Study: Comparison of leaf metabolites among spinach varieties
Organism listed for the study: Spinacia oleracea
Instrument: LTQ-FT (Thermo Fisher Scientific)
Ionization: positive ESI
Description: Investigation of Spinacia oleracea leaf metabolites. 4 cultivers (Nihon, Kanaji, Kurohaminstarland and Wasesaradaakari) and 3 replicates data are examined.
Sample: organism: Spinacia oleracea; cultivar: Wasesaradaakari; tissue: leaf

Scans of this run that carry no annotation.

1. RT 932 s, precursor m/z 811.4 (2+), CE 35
S (over 40%): 680.2, 736.8
M (10 to 40%): 666.2, 681.0, 722.8, 737.5, 788.5, 1164.5, 1165.6, 1222.5
W (up to 10%): 723.6, 728.0, 793.6, 1065.5, 1066.5, 1166.5, 1223.5

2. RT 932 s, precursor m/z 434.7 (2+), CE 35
S (over 40%): 326.2, 331.2, 538.1, 543.3
M (10 to 40%): 328.7
W (up to 10%): 213.1, 226.2, 298.2, 313.3, 425.5, 544.3

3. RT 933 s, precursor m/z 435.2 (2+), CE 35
S (over 40%): 326.1, 331.1, 538.2, 543.2
M (10 to 40%): 328.8, 332.3, 539.2, 544.2
W (up to 10%): 213.1, 226.3, 298.1, 313.2, 327.2, 382.4, 425.9, 656.3

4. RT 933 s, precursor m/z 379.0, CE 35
S (over 40%): 311.0
M (10 to 40%): 310.0

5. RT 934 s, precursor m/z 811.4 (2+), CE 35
S (over 40%): 680.2, 736.7, 737.4
M (10 to 40%): 666.6, 680.9, 723.0, 788.5, 794.0, 1164.5, 1165.5
W (up to 10%): 666.0, 728.1, 793.3, 995.4, 1065.6, 1066.5, 1166.5, 1222.6

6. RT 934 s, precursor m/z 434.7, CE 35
S (over 40%): 326.1, 331.3
M (10 to 40%): 313.3, 328.8
W (up to 10%): 213.0, 226.2, 298.2, 308.1, 382.2, 425.9

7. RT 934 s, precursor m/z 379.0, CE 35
S (over 40%): 311.0
M (10 to 40%): 310.0

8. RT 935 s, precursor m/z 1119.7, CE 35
S (over 40%): 954.2, 1085.3

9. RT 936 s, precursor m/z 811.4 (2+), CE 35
S (over 40%): 736.9
M (10 to 40%): 666.1, 680.2, 680.9, 788.5, 1165.5
W (up to 10%): 722.8, 723.5, 728.2, 793.6, 1066.4, 1164.5, 1222.6

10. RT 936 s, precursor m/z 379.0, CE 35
S (over 40%): 310.2, 311.0

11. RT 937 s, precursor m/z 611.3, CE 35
S (over 40%): 398.2, 399.2, 449.3, 450.3, 579.3
M (10 to 40%): 195.1, 366.3, 397.2, 437.2, 438.1, 448.3
W (up to 10%): 196.2, 236.2, 367.3, 368.2, 369.2, 370.2, 593.2

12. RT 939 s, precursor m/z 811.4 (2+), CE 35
S (over 40%): 680.2, 736.9
M (10 to 40%): 666.3, 681.0, 723.0, 788.3, 1165.5
W (up to 10%): 666.9, 737.9, 789.0, 793.7, 1065.6, 1066.5, 1164.5, 1166.5, 1221.5, 1222.6

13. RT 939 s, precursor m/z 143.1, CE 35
S (over 40%): 125.3
M (10 to 40%): 102.2
W (up to 10%): 97.3

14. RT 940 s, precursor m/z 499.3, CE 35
S (over 40%): 416.9
M (10 to 40%): 438.1, 444.2, 486.2, 488.6
W (up to 10%): 278.4, 388.3, 395.1, 401.1, 428.9, 460.5, 466.9, 473.0, 480.1, 481.1

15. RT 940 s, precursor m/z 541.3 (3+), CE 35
S (over 40%): 736.3, 737.0
M (10 to 40%): 491.4, 509.7, 525.6
W (up to 10%): 379.1, 465.3, 497.6, 498.5, 582.7, 614.6, 626.4, 630.3, 679.7, 785.7

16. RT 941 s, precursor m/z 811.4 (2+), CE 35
S (over 40%): 680.2, 736.7
M (10 to 40%): 680.9, 723.2, 737.5, 788.3, 1164.5, 1165.5
W (up to 10%): 665.9, 666.5, 727.7, 789.0, 793.9, 1065.5, 1066.5, 1166.5, 1221.7, 1222.6

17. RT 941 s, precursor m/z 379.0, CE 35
S (over 40%): 311.0
M (10 to 40%): 310.1

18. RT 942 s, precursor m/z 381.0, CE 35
S (over 40%): 313.0
M (10 to 40%): 312.0

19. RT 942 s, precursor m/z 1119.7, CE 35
S (over 40%): 665.5, 843.8

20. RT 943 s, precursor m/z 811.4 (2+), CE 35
S (over 40%): 680.2, 736.8
M (10 to 40%): 666.2, 680.9, 723.0, 737.5, 788.5, 1164.6, 1165.6, 1222.6
W (up to 10%): 666.9, 727.9, 728.6, 793.7, 1065.5, 1066.6, 1166.6, 1221.6

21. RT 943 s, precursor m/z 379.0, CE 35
S (over 40%): 311.0
M (10 to 40%): 310.0

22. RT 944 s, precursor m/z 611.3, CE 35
S (over 40%): 398.2, 399.2, 449.2, 450.1
M (10 to 40%): 195.2, 367.3, 370.2, 397.2, 438.2, 448.2, 579.2, 593.2
W (up to 10%): 196.2, 366.2, 368.1, 369.3, 437.2, 578.5

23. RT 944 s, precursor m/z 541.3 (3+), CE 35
S (over 40%): 736.3, 736.9
M (10 to 40%): 465.4, 491.4, 497.9, 509.7, 630.4
W (up to 10%): 379.2, 476.1, 482.1, 525.4, 526.1, 582.8, 587.0, 614.6, 680.1, 722.6, 794.4

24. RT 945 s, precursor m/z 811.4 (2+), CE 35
S (over 40%): 680.2, 736.7
M (10 to 40%): 666.6, 681.0, 722.8, 737.6, 788.3, 1165.5
W (up to 10%): 665.9, 723.4, 728.0, 789.1, 793.6, 1066.4, 1164.6, 1166.5, 1222.6

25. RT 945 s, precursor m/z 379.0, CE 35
S (over 40%): 311.0
M (10 to 40%): 310.0

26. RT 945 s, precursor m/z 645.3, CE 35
S (over 40%): 303.1, 465.0, 626.9
M (10 to 40%): 267.1, 285.1
W (up to 10%): 483.0, 608.7, 611.2, 613.2, 622.8, 631.2, 634.2

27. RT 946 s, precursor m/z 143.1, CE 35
S (over 40%): 125.2
M (10 to 40%): 102.1
W (up to 10%): 97.3, 122.8

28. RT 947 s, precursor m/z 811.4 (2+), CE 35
S (over 40%): 680.2, 736.8
M (10 to 40%): 666.2, 681.0, 737.4, 788.5, 793.7, 1165.5
W (up to 10%): 666.9, 722.7, 728.5, 1066.4, 1164.5, 1166.5, 1221.6, 1222.5

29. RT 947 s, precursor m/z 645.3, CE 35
S (over 40%): 303.1, 465.0, 627.0
M (10 to 40%): 267.2, 285.2
W (up to 10%): 417.2, 436.1, 483.0, 609.6, 632.4

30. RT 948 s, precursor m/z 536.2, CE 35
S (over 40%): 195.1, 288.2, 450.2, 492.2, 518.1
M (10 to 40%): 177.1, 336.9, 339.2, 356.4, 429.0, 440.4, 447.5, 500.5, 507.0, 513.1, 521.0, 527.1
W (up to 10%): 518.8

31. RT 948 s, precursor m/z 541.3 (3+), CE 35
S (over 40%): 736.5
M (10 to 40%): 491.4
W (up to 10%): 465.2, 509.6, 525.6, 630.3, 680.0

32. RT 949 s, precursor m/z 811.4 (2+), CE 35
S (over 40%): 680.2, 737.1
M (10 to 40%): 666.1, 681.0, 722.7, 736.4, 788.5, 1066.5, 1165.5
W (up to 10%): 666.9, 728.1, 793.6, 1065.4, 1164.5, 1166.5, 1221.5, 1222.5

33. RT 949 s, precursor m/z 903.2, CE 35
S (over 40%): 389.1
M (10 to 40%): 551.1

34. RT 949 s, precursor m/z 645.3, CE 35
S (over 40%): 303.2, 465.1, 627.0
M (10 to 40%): 267.3, 285.2, 623.7
W (up to 10%): 239.1, 436.3, 450.1, 483.2

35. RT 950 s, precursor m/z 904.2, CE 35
S (over 40%): 389.1, 390.2
M (10 to 40%): 551.1, 552.1

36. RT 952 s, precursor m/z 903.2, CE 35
S (over 40%): 389.1
M (10 to 40%): 551.0

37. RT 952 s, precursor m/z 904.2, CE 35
S (over 40%): 389.1, 390.1
M (10 to 40%): 551.1, 552.1

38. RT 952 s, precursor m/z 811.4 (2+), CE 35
S (over 40%): 680.2, 736.7
M (10 to 40%): 666.2, 681.1, 722.9, 737.4, 788.4, 793.6, 1165.5
W (up to 10%): 728.2, 738.1, 1065.5, 1066.5, 1164.5, 1166.6, 1221.5, 1222.5

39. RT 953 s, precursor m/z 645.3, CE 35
S (over 40%): 303.2, 465.0, 627.0
M (10 to 40%): 267.2, 285.2
W (up to 10%): 483.0, 614.3

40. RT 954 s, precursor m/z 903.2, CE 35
S (over 40%): 389.1
M (10 to 40%): 551.1

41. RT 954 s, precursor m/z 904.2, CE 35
S (over 40%): 389.1, 390.2
M (10 to 40%): 551.1, 552.2

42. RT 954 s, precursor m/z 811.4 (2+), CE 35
S (over 40%): 680.2, 736.7
M (10 to 40%): 666.4, 680.9, 722.8, 737.5, 788.3, 1165.5
W (up to 10%): 723.5, 728.1, 789.0, 793.4, 995.5, 1065.5, 1066.6, 1164.6, 1166.6, 1222.6

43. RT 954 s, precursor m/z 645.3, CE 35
S (over 40%): 303.2, 465.0
M (10 to 40%): 267.1, 285.2, 626.5, 627.1
W (up to 10%): 436.2, 483.0

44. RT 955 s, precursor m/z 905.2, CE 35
S (over 40%): 389.1, 390.2, 391.2
M (10 to 40%): 553.2
W (up to 10%): 551.1, 552.1

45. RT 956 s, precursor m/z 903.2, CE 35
S (over 40%): 389.1
M (10 to 40%): 551.2

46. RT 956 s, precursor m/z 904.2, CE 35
S (over 40%): 389.1, 390.1
M (10 to 40%): 551.2, 552.1

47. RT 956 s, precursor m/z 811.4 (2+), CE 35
S (over 40%): 680.2, 736.8
M (10 to 40%): 681.0, 722.8, 737.5, 788.5, 1165.5
W (up to 10%): 665.9, 666.5, 728.0, 793.2, 794.1, 1066.6, 1164.4, 1166.5, 1222.5

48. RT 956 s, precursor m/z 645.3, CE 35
S (over 40%): 267.2, 303.3, 464.9, 627.0
M (10 to 40%): 195.3, 285.1, 436.1, 465.5, 483.2, 494.2, 599.3, 622.1, 629.5, 633.1
W (up to 10%): 284.1, 490.2, 545.1, 588.2

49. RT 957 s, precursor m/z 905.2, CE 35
S (over 40%): 389.2, 390.2, 391.2
M (10 to 40%): 552.2, 553.2
W (up to 10%): 551.1

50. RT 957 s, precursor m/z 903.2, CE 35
S (over 40%): 389.1
M (10 to 40%): 551.1

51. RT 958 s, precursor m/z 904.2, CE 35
S (over 40%): 389.1, 390.1
M (10 to 40%): 551.2, 552.2

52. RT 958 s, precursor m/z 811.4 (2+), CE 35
S (over 40%): 680.3, 736.9
M (10 to 40%): 666.2, 722.8, 788.3, 1165.6
W (up to 10%): 723.5, 728.1, 789.0, 793.6, 1066.4, 1164.7, 1222.6

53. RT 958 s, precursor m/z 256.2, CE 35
S (over 40%): 239.2
W (up to 10%): 130.3

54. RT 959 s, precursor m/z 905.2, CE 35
S (over 40%): 389.1, 390.1, 391.1
M (10 to 40%): 551.1, 552.1, 553.2

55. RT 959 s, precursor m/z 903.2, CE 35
S (over 40%): 389.1
M (10 to 40%): 551.1

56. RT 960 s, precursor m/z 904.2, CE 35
S (over 40%): 389.1, 390.1
M (10 to 40%): 551.1, 552.2

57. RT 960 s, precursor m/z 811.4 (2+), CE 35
S (over 40%): 680.2, 736.7
M (10 to 40%): 666.2, 681.0, 722.8, 737.4, 788.3, 793.6, 1165.5
W (up to 10%): 666.8, 723.5, 728.5, 788.9, 995.4, 1066.4, 1164.5, 1166.6, 1222.5

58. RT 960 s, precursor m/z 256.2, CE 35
S (over 40%): 239.1
W (up to 10%): 130.4

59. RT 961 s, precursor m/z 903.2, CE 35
S (over 40%): 389.1
M (10 to 40%): 551.2

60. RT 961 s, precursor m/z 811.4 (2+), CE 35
S (over 40%): 680.2, 737.0
M (10 to 40%): 666.2, 681.0, 722.8, 736.3, 788.3, 1165.5
W (up to 10%): 667.1, 671.6, 723.5, 737.9, 788.9, 793.9, 1066.5, 1164.5, 1166.5, 1222.5
